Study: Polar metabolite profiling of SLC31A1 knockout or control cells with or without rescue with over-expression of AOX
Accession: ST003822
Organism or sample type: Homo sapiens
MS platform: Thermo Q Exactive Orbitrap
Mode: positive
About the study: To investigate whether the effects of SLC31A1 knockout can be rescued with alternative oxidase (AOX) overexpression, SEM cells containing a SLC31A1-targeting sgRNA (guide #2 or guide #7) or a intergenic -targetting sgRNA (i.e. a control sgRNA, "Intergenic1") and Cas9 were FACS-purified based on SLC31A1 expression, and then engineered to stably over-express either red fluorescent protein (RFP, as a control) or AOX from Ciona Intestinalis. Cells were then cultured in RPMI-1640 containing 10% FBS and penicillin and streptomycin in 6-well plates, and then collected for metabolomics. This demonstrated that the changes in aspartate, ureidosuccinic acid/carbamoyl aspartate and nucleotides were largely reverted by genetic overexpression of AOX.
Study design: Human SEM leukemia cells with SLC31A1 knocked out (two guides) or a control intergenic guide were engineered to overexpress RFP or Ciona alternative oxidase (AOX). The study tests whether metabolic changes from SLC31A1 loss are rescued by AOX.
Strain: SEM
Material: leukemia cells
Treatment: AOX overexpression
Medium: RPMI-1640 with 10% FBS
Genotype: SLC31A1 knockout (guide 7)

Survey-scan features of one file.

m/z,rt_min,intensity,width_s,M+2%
72.044,6.13,4.1e5,43,-
548.011,6.18,8.6e5,21,14
184.108,6.25,1.1e6,25,-
141.066,6.25,1.1e6,18,-
159.076,6.25,9.1e5,18,-
214.071,6.25,7.1e5,49,-
809.973,6.45,1.9e6,22,23
134.081,6.60,1.3e6,22,-
418.960,6.72,1.2e6,74,-
202.119,6.72,9.0e5,45,-
158.154,6.72,7.8e5,22,-
166.097,6.72,5.9e5,18,-
814.929,6.75,1.4e6,64,21
203.139,6.77,4.7e5,19,-
219.097,6.84,5.7e5,13,-
222.097,6.87,9.7e6,21,1
257.077,6.87,9.1e6,15,1
245.076,6.87,1.4e6,15,-
358.123,6.87,1.1e6,19,-
88.112,6.87,9.7e5,18,-
276.071,6.87,9.7e5,15,15
273.072,6.87,6.8e5,12,-
124.063,6.87,5.6e5,13,-
130.050,6.87,5.4e5,18,-
386.118,6.87,4.0e5,13,-
303.081,6.89,2.2e6,10,9
157.061,6.89,1.3e6,12,-
139.050,6.89,6.7e5,21,-
194.048,6.89,5.2e5,12,-
433.107,6.89,4.1e5,24,-
191.103,6.89,4.1e5,24,-
275.087,6.92,6.3e6,37,1
118.086,6.92,3.3e6,16,-
124.100,6.92,2.8e6,9,-
387.102,6.92,1.5e6,24,-
77.091,6.92,6.5e5,13,-
117.074,6.99,4.6e6,7,-
202.071,6.99,1.1e6,40,-
116.071,7.07,1.1e8,21,-
122.084,7.07,1.1e7,21,-
70.065,7.07,3.0e6,19,-
184.060,7.07,7.4e5,31,-
75.075,7.07,5.2e5,19,-
230.186,7.07,4.7e5,21,-
157.097,7.07,4.5e5,21,-
117.074,7.09,6.2e6,4,-
118.086,7.09,2.4e6,16,-
384.152,7.09,7.4e5,18,-
116.066,7.12,7.9e5,15,-
116.037,7.12,4.3e5,12,-
118.075,7.14,5.1e5,19,-
378.138,7.17,8.0e6,18,-
321.128,7.17,5.7e5,27,-
124.087,7.17,4.0e5,183,-
263.076,7.19,2.5e7,25,2
245.065,7.19,8.0e6,24,2
221.113,7.19,4.0e6,55,-
115.039,7.19,6.1e5,25,-
116.074,7.19,5.8e5,19,-
227.055,7.22,4.5e5,22,-
145.100,7.24,1.6e6,7,-
285.058,7.24,9.9e5,30,-
182.081,7.26,5.4e6,18,-
136.076,7.26,1.7e6,16,-
333.128,7.26,5.3e5,69,-
444.148,7.26,4.7e5,13,-
116.067,7.26,4.5e5,9,-
127.076,7.26,4.0e5,18,-
192.108,7.29,7.2e6,16,-
174.085,7.29,1.6e6,16,-
165.055,7.29,1.4e6,15,-
130.068,7.29,6.9e5,15,-
123.044,7.29,4.3e5,18,-
212.103,7.31,1.4e6,19,-
454.176,7.31,5.1e5,15,-
150.076,7.31,4.5e5,24,-
256.093,7.34,1.4e7,21,1
262.092,7.34,3.5e6,21,2
189.087,7.34,2.5e6,16,-
170.092,7.36,1.1e6,46,-
171.076,7.36,1.1e6,19,-
382.133,7.36,8.2e5,52,-
225.072,7.39,4.3e5,64,-
187.071,7.39,4.2e5,33,-
206.102,7.46,9.9e5,19,-
230.027,7.49,4.0e5,69,-
234.097,7.51,9.0e5,73,-
162.112,7.59,6.5e6,17,-
274.103,7.61,4.7e6,40,-
230.113,7.61,7.4e5,18,-
280.102,7.61,7.2e5,69,-
156.029,7.61,5.0e5,46,-
146.118,7.66,1.8e6,17,-
329.061,7.69,1.3e6,12,4
351.042,7.69,5.3e5,12,-
229.082,7.71,5.2e5,39,-
185.056,7.84,2.4e6,13,-
175.108,7.84,1.2e6,15,-
167.045,7.84,1.1e6,13,-
252.108,7.84,7.6e5,51,-
203.066,7.86,6.4e6,13,-
276.071,7.86,2.2e6,31,-
137.035,7.86,8.7e5,13,-
243.047,7.86,4.3e5,18,-
166.053,7.89,3.9e6,7,6
198.089,7.89,6.7e5,10,-
294.082,7.91,2.4e6,42,-
214.071,7.91,2.0e6,15,-
247.092,7.91,1.7e6,39,-
306.129,7.94,8.7e5,15,-
172.067,7.94,6.0e5,12,-
430.090,7.94,5.2e5,52,-
303.049,7.94,4.8e5,9,-
216.050,7.94,4.7e5,13,-
204.087,7.96,1.5e6,24,-
472.109,7.96,6.0e5,9,-
192.041,7.96,5.6e5,9,-
323.011,7.99,7.6e5,15,-
192.057,7.99,4.1e5,21,-
247.058,8.01,5.2e6,12,2
438.099,8.01,1.5e6,10,-
269.040,8.01,9.9e5,10,-
392.118,8.01,4.7e5,27,-
215.055,8.01,4.2e5,24,-
192.050,8.04,7.6e7,22,1
212.095,8.04,2.7e6,76,-
232.081,8.04,2.5e6,34,-
202.035,8.04,2.3e6,15,-
236.076,8.04,1.9e6,13,8
217.082,8.04,1.5e6,13,-
713.062,8.04,1.5e6,7,-
711.065,8.04,1.2e6,7,-
174.040,8.04,1.1e6,25,-
715.059,8.04,1.1e6,9,-
357.080,8.04,1.0e6,18,-
397.072,8.04,8.3e5,21,-
717.056,8.04,6.8e5,9,-
244.081,8.04,6.6e5,15,-
709.067,8.04,6.1e5,9,-
173.056,8.04,5.6e5,52,-
239.066,8.04,5.3e5,51,-
210.061,8.04,4.3e5,25,-
315.079,8.09,5.4e5,19,-
293.098,8.11,1.5e7,15,2
250.092,8.11,9.0e6,33,-
220.081,8.11,8.8e5,57,-
166.071,8.11,7.2e5,36,-
130.050,8.11,6.6e5,30,-
235.092,8.11,6.1e5,15,-
319.076,8.14,2.3e6,12,-
248.076,8.14,6.0e5,55,-
258.080,8.14,4.5e5,36,-
155.045,8.16,9.5e5,30,-
171.113,8.16,6.4e5,255,-
277.102,8.19,1.3e6,18,-
302.097,8.19,6.4e5,18,-
263.087,8.19,5.4e5,21,-
247.140,8.31,5.2e5,16,-
219.097,8.34,4.7e6,16,-
203.066,8.36,6.6e6,14,1
265.103,8.36,3.4e6,18,-
266.087,8.36,1.3e6,31,-
201.087,8.36,1.0e6,16,-
337.087,8.36,9.4e5,8,-
364.097,8.36,4.6e5,6,-
233.077,8.41,3.0e6,13,-
215.066,8.41,7.6e5,15,-
415.083,8.41,6.3e5,15,-
74.060,8.44,7.0e5,13,-
120.066,8.46,8.6e6,15,-
125.076,8.46,3.5e6,13,-
192.087,8.46,2.6e6,16,-
132.066,8.54,6.4e7,15,1
133.069,8.54,4.1e6,15,-
86.060,8.54,1.4e6,15,-
114.055,8.54,4.3e5,13,-
156.077,8.56,5.8e6,27,-
441.161,8.59,1.6e7,12,3
355.067,8.59,4.7e5,16,-
132.076,8.61,1.3e7,13,1
666.129,8.63,1.1e6,15,7
258.110,8.66,8.1e7,15,1
104.107,8.66,4.1e6,22,-
247.092,8.66,1.7e6,13,-
184.073,8.66,6.5e5,15,-
125.000,8.66,4.7e5,13,-
90.055,8.68,3.8e6,15,-
430.107,8.68,1.7e6,21,-
165.088,8.71,9.6e6,27,-
94.062,8.71,1.4e6,13,-
129.066,8.71,5.5e5,16,-
249.108,8.73,8.2e6,49,1
345.055,8.73,1.4e6,21,-
118.079,8.73,9.8e5,28,-
323.094,8.73,9.0e5,16,-
126.022,8.76,2.0e7,15,5
293.098,8.76,9.4e6,36,-
251.036,8.76,1.1e6,10,-
335.081,8.76,9.2e5,37,-
322.076,8.76,8.5e5,22,-
